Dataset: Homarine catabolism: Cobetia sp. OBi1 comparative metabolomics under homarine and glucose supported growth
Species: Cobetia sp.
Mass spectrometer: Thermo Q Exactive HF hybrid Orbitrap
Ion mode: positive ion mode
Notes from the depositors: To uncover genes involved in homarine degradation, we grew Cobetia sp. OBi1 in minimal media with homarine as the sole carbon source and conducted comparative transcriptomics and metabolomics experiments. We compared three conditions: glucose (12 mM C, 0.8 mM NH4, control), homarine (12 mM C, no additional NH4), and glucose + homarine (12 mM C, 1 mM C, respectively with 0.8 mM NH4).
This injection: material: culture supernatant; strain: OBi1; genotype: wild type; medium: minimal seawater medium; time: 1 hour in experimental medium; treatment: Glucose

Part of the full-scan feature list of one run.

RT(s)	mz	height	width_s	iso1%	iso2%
77	125.082	1.9e5	80	-	-
81	115.123	2.8e5	6	-	-
86	356.132	1.6e5	8	21	-
87	311.164	1.7e5	8	29	-
88	328.101	2.2e6	8	20	4
88	356.222	5.5e5	8	26	-
88	708.513	1.5e5	7	64	17
89	328.191	6.1e6	7	22	3
89	283.133	3.9e6	7	20	2
89	265.123	3.2e6	7	20	2
89	237.128	2.8e6	7	18	-
89	341.186	2.7e5	6	29	-
89	370.202	1.5e5	7	-	-
90	342.170	3.1e5	8	19	-
90	326.175	2.0e5	7	21	-
91	237.091	2.1e6	7	17	-
91	255.102	1.8e6	7	17	-
91	300.160	1.7e6	7	20	2
91	281.118	2.2e5	9	21	-
92	432.239	2.2e5	14	-	-
92	314.175	1.5e5	10	23	-
93	300.069	3.2e6	8	17	4
93	460.270	2.1e5	14	30	-
93	269.117	1.8e5	11	24	-
94	415.212	1.6e5	14	26	-
94	209.096	1.6e5	7	16	-
95	259.148	2.0e5	16	-	-
97	264.069	2.2e5	6	-	-
99	163.076	3.6e5	11	10	-
99	239.128	2.6e5	11	19	-
99	183.078	1.8e5	8	-	-
99	101.060	1.6e5	12	-	-
100	158.154	3.8e5	10	11	-
100	477.205	2.2e5	15	-	-
100	228.069	2.2e5	16	-	-
100	309.227	1.7e5	11	-	-
101	199.181	1.4e6	11	14	-
101	302.244	1.6e5	6	-	-
102	226.180	1.3e6	8	15	-
102	244.191	1.1e6	7	14	-
103	289.249	5.2e5	8	15	-
103	217.107	4.3e5	8	14	-
103	194.118	2.6e5	25	-	-
103	207.159	2.4e5	8	-	-
103	234.134	1.6e5	9	-	-
104	251.186	9.5e5	8	12	-
104	89.060	4.8e5	7	-	-
104	144.139	2.9e5	8	-	-
104	211.097	1.8e5	8	-	-
105	163.133	1.1e7	7	9	1
105	180.160	2.9e6	7	8	-
105	107.071	1.3e6	7	3	-
105	149.060	3.9e5	7	-	-
105	130.087	2.7e5	8	-	-
105	208.191	2.5e5	6	-	-
107	204.102	2.4e5	9	-	-
107	189.102	1.9e5	9	-	-
108	171.149	7.0e6	8	9	-
108	302.196	2.5e6	7	15	2
108	198.186	1.3e6	12	13	-
108	124.087	5.3e5	21	-	-
108	149.117	4.1e5	7	-	-
108	183.102	1.6e5	10	-	-
108	196.170	1.0e7	11	13	1
108	212.165	6.3e5	7	13	-
108	230.175	4.4e5	6	11	-
108	115.123	3.3e5	154	-	-
108	275.233	3.0e5	7	-	-
108	139.123	2.8e5	131	-	-
108	254.223	2.3e5	11	-	-
108	109.102	1.6e5	14	-	-
110	179.064	2.5e5	9	-	-
111	184.170	3.2e7	11	12	1
111	194.154	1.1e6	10	13	-
111	193.144	7.4e5	6	10	-
111	73.066	4.0e5	11	-	-
111	210.170	3.1e5	7	-	-
111	71.061	3.0e5	54	-	-
111	225.196	2.9e5	18	17	-
111	367.332	2.8e5	9	22	-
111	117.091	2.3e5	8	-	-
111	238.202	2.2e5	8	-	-
111	210.092	1.6e5	10	-	-
112	135.102	3.8e6	6	7	-
112	215.053	4.9e5	11	16	-
112	388.255	2.7e5	9	-	-
113	182.154	1.4e6	9	12	-
113	152.128	4.9e5	6	-	-
113	139.076	3.4e5	7	-	-
113	136.076	2.3e5	9	-	-
113	214.180	1.6e5	10	-	-
114	111.092	7.5e5	24	-	-
115	344.228	3.9e5	7	12	-
115	273.058	1.6e5	8	-	-
116	173.060	1.0e6	8	12	-
116	157.134	2.8e5	12	-	-
117	114.092	5.3e5	9	-	-
117	168.139	2.5e5	14	13	-
118	166.086	2.5e6	7	9	-
118	300.202	4.7e5	7	11	-
